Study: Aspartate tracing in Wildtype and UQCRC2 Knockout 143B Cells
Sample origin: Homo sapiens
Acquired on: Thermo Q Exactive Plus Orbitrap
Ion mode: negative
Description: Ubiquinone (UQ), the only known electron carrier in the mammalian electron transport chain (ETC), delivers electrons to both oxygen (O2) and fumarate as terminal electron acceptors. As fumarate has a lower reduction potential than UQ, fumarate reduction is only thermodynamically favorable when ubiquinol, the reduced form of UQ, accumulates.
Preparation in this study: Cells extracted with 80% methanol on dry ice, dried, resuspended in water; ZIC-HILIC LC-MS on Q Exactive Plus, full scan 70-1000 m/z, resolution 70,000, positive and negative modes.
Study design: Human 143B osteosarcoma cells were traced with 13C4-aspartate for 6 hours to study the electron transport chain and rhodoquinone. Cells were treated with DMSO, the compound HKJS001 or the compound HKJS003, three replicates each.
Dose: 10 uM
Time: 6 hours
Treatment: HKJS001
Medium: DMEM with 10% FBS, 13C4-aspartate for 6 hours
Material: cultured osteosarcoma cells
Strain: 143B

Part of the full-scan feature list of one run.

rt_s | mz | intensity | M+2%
8 | 144.073 | 3.3e4 | -
9 | 93.030 | 5.5e4 | -
9 | 174.120 | 2.6e4 | -
11 | 115.071 | 2.8e4 | -
12 | 73.028 | 2.1e5 | -
12 | 157.116 | 9.9e4 | -
12 | 92.024 | 4.2e4 | -
12 | 152.034 | 2.8e4 | -
12 | 187.060 | 2.6e4 | -
14 | 121.039 | 2.3e5 | -
14 | 98.023 | 2.2e5 | -
14 | 150.066 | 3.7e4 | -
14 | 96.976 | 3.4e4 | -
14 | 105.044 | 3.0e4 | -
14 | 125.899 | 2.8e4 | -
14 | 164.107 | 2.5e4 | -
15 | 157.187 | 2.5e4 | -
15 | 193.086 | 2.3e4 | -
15 | 126.018 | 2.3e4 | -
17 | 157.115 | 7.8e4 | -
17 | 166.086 | 2.4e4 | -
18 | 99.018 | 3.8e4 | -
18 | 82.040 | 3.2e4 | -
18 | 136.050 | 3.0e4 | -
18 | 170.089 | 2.7e4 | -
20 | 105.988 | 3.8e4 | -
20 | 178.086 | 2.3e4 | -
23 | 162.957 | 4.0e4 | -
23 | 140.034 | 2.9e4 | -
23 | 123.007 | 2.6e4 | -
23 | 198.113 | 2.4e4 | -
24 | 108.020 | 5.7e4 | -
25 | 112.998 | 2.3e4 | -
27 | 137.939 | 1.1e5 | -
28 | 112.984 | 1.4e5 | -
28 | 157.116 | 9.3e4 | -
28 | 158.892 | 2.8e4 | -
30 | 130.094 | 2.3e5 | -
30 | 146.045 | 2.8e4 | -
30 | 90.932 | 2.7e4 | -
31 | 85.998 | 8.0e4 | -
31 | 91.029 | 3.9e4 | -
31 | 209.948 | 3.6e4 | -
31 | 97.064 | 2.7e4 | -
33 | 82.953 | 1.8e5 | -
33 | 157.131 | 3.9e4 | -
33 | 125.899 | 3.2e4 | -
33 | 130.058 | 2.5e4 | -
33 | 139.002 | 2.4e4 | -
34 | 208.097 | 3.4e4 | -
34 | 77.968 | 2.4e4 | -
34 | 157.058 | 2.3e4 | -
34 | 130.991 | 2.3e4 | -
36 | 108.020 | 4.3e4 | -
36 | 96.976 | 3.5e4 | -
36 | 91.039 | 3.1e4 | -
37 | 172.097 | 2.4e4 | -
37 | 95.012 | 2.3e4 | -
39 | 126.029 | 2.7e4 | -
39 | 139.039 | 2.7e4 | -
40 | 83.024 | 2.2e5 | -
40 | 107.035 | 1.3e5 | -
40 | 124.050 | 3.4e4 | -
40 | 109.941 | 3.2e4 | -
40 | 167.053 | 2.8e4 | -
40 | 81.044 | 2.8e4 | -
40 | 183.065 | 2.7e4 | -
40 | 125.034 | 2.5e4 | -
40 | 148.050 | 2.5e4 | -
41 | 157.116 | 8.5e4 | -
41 | 105.044 | 3.7e4 | -
41 | 144.065 | 3.6e4 | -
41 | 118.040 | 3.2e4 | -
41 | 123.007 | 3.0e4 | -
41 | 198.113 | 2.9e4 | -
41 | 157.143 | 2.5e4 | -
43 | 116.070 | 1.7e5 | -
43 | 82.953 | 1.6e5 | -
43 | 125.899 | 3.8e4 | -
44 | 149.096 | 2.5e4 | -
44 | 79.956 | 2.3e4 | -
46 | 101.023 | 2.3e5 | -
46 | 142.094 | 3.5e4 | -
46 | 90.932 | 3.4e4 | -
46 | 201.149 | 2.8e4 | -
46 | 150.091 | 2.8e4 | -
46 | 122.060 | 2.6e4 | -
46 | 138.055 | 2.4e4 | -
47 | 164.107 | 2.6e4 | -
49 | 93.030 | 3.6e4 | -
49 | 198.953 | 3.3e4 | -
49 | 96.976 | 3.0e4 | -
49 | 207.138 | 2.6e4 | -
49 | 99.019 | 2.5e4 | -
49 | 197.081 | 2.4e4 | -
49 | 178.086 | 2.3e4 | -
50 | 157.058 | 2.6e4 | -
52 | 130.094 | 2.1e5 | -
52 | 128.070 | 3.6e4 | -
52 | 140.034 | 3.2e4 | -
52 | 92.024 | 3.0e4 | -
52 | 133.086 | 2.7e4 | -
52 | 97.064 | 2.5e4 | -
52 | 165.091 | 2.4e4 | -
52 | 150.091 | 2.4e4 | -
53 | 157.115 | 9.0e4 | -
53 | 125.899 | 4.3e4 | -
53 | 157.102 | 2.4e4 | -
55 | 73.028 | 1.8e5 | -
56 | 178.902 | 2.5e4 | -
58 | 139.039 | 3.0e4 | -
59 | 157.115 | 9.2e4 | -
59 | 108.020 | 5.2e4 | -
59 | 112.998 | 2.3e4 | -
60 | 166.086 | 2.6e4 | -
60 | 188.100 | 2.4e4 | -
62 | 146.060 | 1.0e5 | -
63 | 157.116 | 8.6e4 | -
63 | 179.070 | 3.6e4 | -
63 | 195.102 | 3.5e4 | -
63 | 95.024 | 3.3e4 | -
63 | 183.065 | 3.0e4 | -
63 | 180.102 | 2.7e4 | -
63 | 198.113 | 2.5e4 | -
65 | 83.024 | 2.0e5 | -
65 | 91.029 | 8.5e4 | -
65 | 134.035 | 4.9e4 | -
65 | 148.050 | 4.7e4 | -
65 | 92.024 | 4.1e4 | -
65 | 105.044 | 3.3e4 | -
65 | 198.953 | 3.1e4 | -
65 | 150.066 | 3.0e4 | -
65 | 154.094 | 2.8e4 | -
65 | 197.081 | 2.4e4 | -
66 | 130.094 | 2.2e5 | -
66 | 146.023 | 1.7e5 | -
66 | 114.935 | 7.8e4 | -
66 | 99.018 | 3.1e4 | -
66 | 169.049 | 2.8e4 | -
66 | 174.120 | 2.5e4 | -
68 | 115.039 | 2.3e5 | -
68 | 158.128 | 5.1e4 | -
68 | 121.064 | 2.6e4 | -
69 | 116.070 | 1.7e5 | -
69 | 125.899 | 4.0e4 | -
69 | 214.188 | 3.6e4 | -
69 | 169.833 | 3.1e4 | -
69 | 157.131 | 2.9e4 | -
69 | 164.107 | 2.9e4 | -
69 | 102.063 | 2.7e4 | -
69 | 186.084 | 2.7e4 | -
69 | 149.008 | 2.3e4 | -
69 | 355.097 | 2.7e4 | -
71 | 157.129 | 9.3e4 | -
71 | 157.116 | 8.0e4 | -
71 | 116.933 | 4.0e4 | -
71 | 105.935 | 2.9e4 | -
71 | 154.050 | 2.8e4 | -
71 | 138.055 | 2.5e4 | -
71 | 130.991 | 2.4e4 | -
72 | 172.957 | 3.3e4 | -
72 | 126.091 | 3.2e4 | -
72 | 154.946 | 2.5e4 | -
74 | 107.035 | 2.3e5 | -
74 | 132.055 | 1.5e5 | -
74 | 120.055 | 7.5e4 | -
74 | 187.106 | 3.1e4 | -
75 | 125.899 | 5.5e4 | -
75 | 150.055 | 3.3e4 | -
75 | 150.066 | 3.2e4 | -
75 | 96.976 | 3.2e4 | -
75 | 167.836 | 3.0e4 | -
75 | 81.044 | 3.0e4 | -
77 | 211.169 | 4.1e4 | -
77 | 125.034 | 2.5e4 | -
77 | 154.094 | 2.2e4 | -
78 | 137.034 | 3.6e4 | -
78 | 134.864 | 3.1e4 | -
78 | 79.956 | 2.5e4 | -
78 | 77.968 | 2.3e4 | -
79 | 88.039 | 1.6e5 | -
79 | 157.115 | 8.1e4 | -
79 | 179.055 | 2.5e4 | -
79 | 157.058 | 2.4e4 | -
79 | 97.064 | 2.4e4 | -
81 | 156.138 | 3.3e4 | -
82 | 120.044 | 2.9e4 | -
84 | 819.518 | 1.3e5 | -
84 | 867.515 | 1.1e5 | -
84 | 773.534 | 7.5e4 | -
84 | 841.502 | 6.5e4 | -
84 | 465.304 | 1.2e5 | -
84 | 379.753 | 9.4e4 | -
84 | 416.760 | 5.7e4 | -
84 | 418.776 | 4.1e4 | -
85 | 865.503 | 2.2e5 | -
85 | 760.513 | 2.1e5 | 47
85 | 788.547 | 2.0e5 | -
85 | 861.549 | 1.7e5 | -
85 | 661.439 | 1.7e5 | -
